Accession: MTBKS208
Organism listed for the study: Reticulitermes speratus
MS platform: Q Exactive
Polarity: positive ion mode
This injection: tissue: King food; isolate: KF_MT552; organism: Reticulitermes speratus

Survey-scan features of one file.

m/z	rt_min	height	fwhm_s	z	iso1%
322.0287	6.17	4.9e4	25	-	-
416.2278	6.17	4.0e4	115	-	-
294.2428	6.27	1.1e5	16	-	-
304.2976	6.27	8.6e4	26	-	-
287.2049	6.27	7.5e4	83	-	-
517.3542	6.27	6.8e4	12	2	96
460.2909	6.27	4.3e4	101	-	-
304.1870	6.31	1.1e5	23	-	-
331.9738	6.31	1.0e5	14	-	-
520.2755	6.31	3.9e4	87	-	-
404.8162	6.34	1.6e5	10	-	-
287.8885	6.34	8.0e4	8	-	-
347.9462	6.34	6.0e4	8	-	-
375.8628	6.34	5.7e4	8	-	-
495.3406	6.34	5.2e4	10	-	-
473.3274	6.37	7.9e4	7	-	-
506.2966	6.37	6.4e4	51	-	-
423.7767	6.37	6.0e4	17	-	-
362.2899	6.40	1.0e5	11	-	-
327.2526	6.40	9.0e4	11	-	-
345.2638	6.40	5.7e4	9	-	-
304.3026	6.43	9.6e4	9	-	-
451.3143	6.43	6.9e4	12	-	-
508.2755	6.43	4.8e4	140	-	-
354.9320	6.43	4.3e4	120	-	-
317.2108	6.46	5.5e4	8	-	-
304.2927	6.53	8.3e4	16	-	-
329.2689	6.53	7.0e4	8	-	-
304.2817	6.53	5.3e4	107	-	-
476.2492	6.53	4.0e4	12	-	-
288.2531	6.57	2.0e5	10	-	-
318.9435	6.57	1.6e5	12	-	-
271.9166	6.57	1.3e5	14	-	-
331.9737	6.57	1.1e5	16	-	-
330.9152	6.57	7.2e4	14	-	-
261.9588	6.57	6.4e4	16	-	-
352.3207	6.57	5.4e4	23	-	-
284.2222	6.60	1.2e5	8	-	-
449.8142	6.60	5.5e4	10	-	-
243.0429	6.60	4.5e4	40	-	-
278.2478	6.63	1.5e5	10	-	-
304.3029	6.63	8.7e4	20	-	-
353.2685	6.63	6.5e4	14	-	-
296.2585	6.67	1.7e5	10	-	-
280.2636	6.67	1.6e5	11	1	25
383.2795	6.73	7.8e4	14	-	-
327.2527	6.73	7.7e4	11	-	-
294.2428	6.75	1.2e5	14	-	-
362.2900	6.75	8.8e4	16	-	-
287.2377	6.79	6.2e4	30	-	-
287.1654	6.79	4.5e4	37	-	-
614.3901	6.79	4.3e4	20	-	-
304.3134	6.82	7.2e4	24	-	-
432.2228	6.82	4.4e4	241	-	-
676.2978	6.86	4.2e4	73	-	-
304.1922	6.89	1.7e5	24	-	-
271.9165	6.89	1.3e5	28	-	-
318.9435	6.89	1.3e5	20	-	-
304.2960	6.89	9.3e4	14	-	-
832.2410	6.89	6.9e4	28	-	-
324.2017	6.89	4.1e4	256	-	-
287.1706	6.89	3.9e4	25	-	-
404.8164	6.93	2.0e5	16	-	-
287.8884	6.93	1.3e5	12	-	-
331.9738	6.93	1.3e5	12	-	-
304.1982	6.93	1.0e5	12	-	-
326.9201	6.93	5.7e4	18	-	-
329.9176	6.93	5.5e4	18	-	-
375.8628	6.93	5.3e4	18	-	-
355.8765	6.93	4.6e4	16	-	-
244.2271	6.93	4.3e4	14	-	-
438.2701	6.93	4.1e4	115	-	-
418.2799	6.93	4.1e4	65	-	-
304.3074	6.99	1.0e5	30	-	-
345.0171	6.99	8.6e4	14	-	-
573.9005	6.99	7.7e4	8	-	-
315.1948	6.99	7.0e4	10	-	-
318.8868	7.03	7.1e4	18	-	-
269.2473	7.03	4.9e4	18	-	-
338.9066	7.03	4.4e4	16	-	-
381.2634	7.03	4.2e4	24	-	-
460.2540	7.03	4.1e4	74	-	-
616.4064	7.09	7.5e4	12	-	-
312.9428	7.16	2.1e5	28	-	-
296.9650	7.16	5.3e4	24	-	-
368.3157	7.16	4.9e4	16	-	-
402.2124	7.16	4.0e4	201	-	-
287.2384	7.20	9.3e4	34	-	-
269.2110	7.20	9.2e4	12	-	-
267.1720	7.23	1.4e5	10	-	-
362.2900	7.23	9.5e4	12	-	-
327.2526	7.23	7.5e4	16	-	-
280.2635	7.23	5.6e4	8	-	-
259.0787	7.25	9.6e4	204	-	-
313.0278	7.25	4.5e4	144	-	-
304.2817	7.28	5.6e4	38	-	-
462.2336	7.32	4.7e4	145	-	-
312.9429	7.36	2.2e5	14	-	-
247.9432	7.36	2.0e5	14	-	-
318.9435	7.36	1.7e5	13	-	-
